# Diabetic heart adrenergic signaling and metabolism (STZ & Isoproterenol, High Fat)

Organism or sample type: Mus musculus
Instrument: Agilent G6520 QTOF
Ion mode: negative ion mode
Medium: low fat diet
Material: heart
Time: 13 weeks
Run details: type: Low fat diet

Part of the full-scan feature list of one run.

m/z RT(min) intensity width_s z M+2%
174.951 17.86 1.0e3 11 - -
711.925 17.86 8.3e2 17 - -
201.021 17.86 7.8e2 52 - -
268.894 17.87 1.1e3 14 - -
274.048 17.87 8.1e2 10 - -
155.944 17.91 9.6e2 20 - -
325.015 17.94 1.9e3 24 - -
435.272 17.96 8.7e2 22 - -
307.075 17.97 1.1e3 20 - -
463.262 17.99 9.5e2 21 - -
214.912 18.04 1.6e3 23 - -
268.896 18.04 1.3e3 51 - -
203.062 18.04 1.2e3 15 - -
288.904 18.07 3.9e3 130 - -
433.287 18.07 3.3e3 282 1 -
287.906 18.07 1.6e3 100 - -
156.941 18.07 1.2e3 84 - -
174.956 18.07 1.1e3 12 - -
390.243 18.07 7.7e2 22 - -
217.080 18.09 1.4e3 14 - -
275.212 18.11 8.1e2 11 - -
828.975 18.12 1.5e3 236 - -
489.269 18.12 1.4e3 65 - -
120.036 18.12 7.9e2 31 - -
234.918 18.14 3.5e3 118 - -
366.879 18.14 1.0e3 83 - -
134.893 18.14 1.0e3 12 - -
293.885 18.14 8.1e2 88 - -
310.896 18.16 2.2e3 82 - -
461.264 18.17 1.8e3 270 - -
229.078 18.19 2.3e3 43 - -
390.247 18.20 9.0e2 8 - -
315.170 18.20 9.0e2 7 - -
272.880 18.20 8.9e2 21 - -
407.273 18.22 2.8e3 220 - -
239.029 18.22 1.3e3 13 - -
447.056 18.27 1.2e3 10 - -
304.054 18.27 9.1e2 15 - -
325.018 18.29 1.6e3 38 - -
938.983 18.29 1.1e3 160 - -
345.087 18.29 8.2e2 13 - -
426.073 18.32 1.4e3 13 - -
274.048 18.32 8.7e2 35 - -
252.048 18.34 1.9e3 7 - -
449.279 18.34 1.0e3 7 - -
463.268 18.35 8.9e2 11 - -
282.246 18.37 1.1e3 205 - -
209.931 18.37 7.9e2 40 - -
253.045 18.39 3.9e3 21 1 -
307.075 18.39 7.8e2 6 - -
245.108 18.40 1.2e3 30 - -
390.245 18.40 8.3e2 32 - -
173.954 18.44 1.3e3 128 - -
340.051 18.44 9.7e2 24 - -
281.042 18.44 8.7e2 6 - -
435.274 18.45 8.2e2 40 - -
177.031 18.47 1.2e3 23 - -
307.071 18.47 8.4e2 5 - -
463.261 18.50 9.8e2 70 1 -
274.875 18.52 8.5e2 43 - -
233.919 18.54 3.9e3 110 - -
210.926 18.54 2.9e3 144 - -
449.281 18.54 1.2e3 97 - -
112.986 18.54 1.0e3 8 - -
581.356 18.54 9.4e2 95 - -
196.900 18.55 1.7e3 67 - -
307.075 18.55 8.4e2 31 - -
408.274 18.55 8.2e2 67 - -
294.883 18.55 8.2e2 26 - -
959.955 18.57 1.0e3 115 - -
231.092 18.59 1.2e3 25 - -
345.089 18.60 1.0e3 6 - -
243.095 18.60 7.8e2 9 - -
194.906 18.62 1.5e3 17 - -
292.886 18.64 3.2e3 101 - -
214.910 18.64 2.1e3 66 - -
122.965 18.64 1.4e3 109 - -
463.267 18.64 7.8e2 12 - -
377.128 18.65 1.0e3 10 - -
134.890 18.65 8.3e2 29 - -
265.070 18.69 1.6e3 9 - -
251.054 18.70 1.6e3 8 - -
233.071 18.70 1.4e3 11 - -
155.945 18.70 8.9e2 13 - -
364.882 18.72 1.8e3 97 - -
434.288 18.72 1.5e3 38 - -
231.065 18.74 1.6e3 10 - -
261.068 18.74 1.3e3 6 - -
188.052 18.77 3.8e3 9 - -
309.096 18.77 1.5e3 18 - -
116.956 18.77 1.3e3 82 - -
133.011 18.77 1.1e3 7 - -
581.255 18.77 9.4e2 17 - -
503.262 18.77 8.1e2 7 - -
71.013 18.79 3.4e3 10 - -
115.001 18.80 3.3e3 13 - -
205.065 18.80 1.1e3 14 - -
218.062 18.82 4.0e3 9 - -
336.892 18.82 1.4e3 93 - -
322.039 18.82 1.1e3 10 - -
88.039 18.85 1.8e3 9 - -
174.950 18.85 9.0e2 8 - -
310.893 18.87 1.4e3 12 1 -
156.027 18.87 1.1e3 8 - -
408.272 18.87 8.1e2 13 - -
114.018 18.88 1.6e3 9 - -
312.902 18.90 8.8e2 11 - -
629.118 18.92 3.3e3 9 1 -
644.016 18.92 2.6e3 9 1 -
200.052 18.93 1.5e3 7 - -
161.042 18.95 2.0e3 8 - -
177.034 18.95 9.2e2 24 - -
174.956 18.95 8.8e2 11 - -
282.247 18.97 8.9e2 8 - -
103.038 18.98 2.5e3 5 - -
82.065 18.98 1.7e3 6 - -
413.108 18.98 1.5e3 8 - -
280.231 18.98 1.3e3 197 - -
131.031 18.98 8.4e2 5 - -
250.004 18.98 7.9e2 6 - -
250.998 19.00 3.6e3 6 - -
328.975 19.00 2.7e3 6 - -
145.049 19.00 2.2e3 7 - -
536.059 19.00 1.8e3 10 - -
564.053 19.00 1.6e3 9 - -
211.055 19.00 1.3e3 6 - -
379.065 19.00 9.4e2 12 - -
357.081 19.00 9.2e2 11 - -
477.063 19.02 1.1e3 6 - -
303.045 19.02 1.0e3 4 - -
256.230 19.02 1.0e3 22 - -
225.062 19.02 8.3e2 5 - -
173.077 19.05 2.3e3 8 - -
300.043 19.07 1.8e3 11 - -
489.266 19.07 1.0e3 15 1 -
138.988 19.08 1.5e3 9 - -
154.990 19.10 3.8e3 10 - -
565.037 19.12 3.5e3 12 1 -
348.021 19.12 1.1e3 7 - -
535.026 19.12 8.3e2 10 - -
159.007 19.13 3.0e3 10 - -
386.960 19.13 1.6e3 9 1 -
136.982 19.13 1.6e3 12 - -
170.966 19.13 1.4e3 12 - -
238.983 19.13 1.1e3 17 - -
215.123 19.13 8.0e2 8 - -
235.986 19.15 3.5e3 19 - -
278.033 19.15 2.1e3 10 - -
289.013 19.15 1.9e3 6 - -
572.069 19.15 1.4e3 11 - -
72.992 19.15 1.3e3 13 - -
174.967 19.15 1.3e3 10 - -
316.957 19.15 1.0e3 16 - -
542.058 19.15 9.5e2 10 - -
74.023 19.17 1.6e3 14 - -
157.008 19.17 1.5e3 14 - -
138.984 19.18 1.2e3 11 - -
240.996 19.18 1.1e3 22 - -
134.892 19.18 9.7e2 12 - -
313.963 19.20 2.4e3 19 - -
392.936 19.20 1.7e3 24 - -
117.009 19.22 8.8e2 10 - -
693.959 19.22 8.1e2 148 - -
408.274 19.23 9.1e2 56 - -
503.267 19.23 8.6e2 44 - -
395.079 19.30 2.4e3 11 - -
257.919 19.30 8.1e2 26 - -
598.025 19.32 2.3e3 8 1 -
134.891 19.32 9.0e2 18 - -
292.886 19.33 1.7e3 7 - -
598.021 19.33 1.7e3 9 1 -
210.927 19.33 1.7e3 10 - -
364.881 19.33 8.2e2 9 - -
318.972 19.33 7.8e2 22 - -
261.033 19.35 2.8e3 8 - -
214.910 19.35 1.0e3 13 - -
568.051 19.35 8.2e2 11 - -
247.041 19.35 7.9e2 6 - -
338.060 19.37 3.0e3 9 - -
1112.965 19.37 1.1e3 548 - -
149.006 19.37 9.9e2 8 - -
272.878 19.37 9.7e2 7 - -
255.080 19.37 7.8e2 6 - -
286.961 19.38 2.5e3 10 - -
231.019 19.38 2.1e3 6 - -
289.084 19.38 1.7e3 7 - -
146.040 19.38 1.2e3 14 - -
316.969 19.38 1.0e3 12 - -
354.053 19.38 9.1e2 8 - -
307.069 19.38 9.0e2 15 - -
247.050 19.40 1.3e3 5 - -
259.913 19.40 8.0e2 10 - -
332.974 19.40 7.8e2 9 - -
462.938 19.42 2.2e3 12 1 -
444.926 19.42 1.8e3 9 - -
618.077 19.42 1.5e3 9 - -
348.937 19.42 1.0e3 7 - -
78.958 19.43 4.0e3 12 - -
422.997 19.43 2.4e3 6 - -
392.943 19.43 1.6e3 8 - -
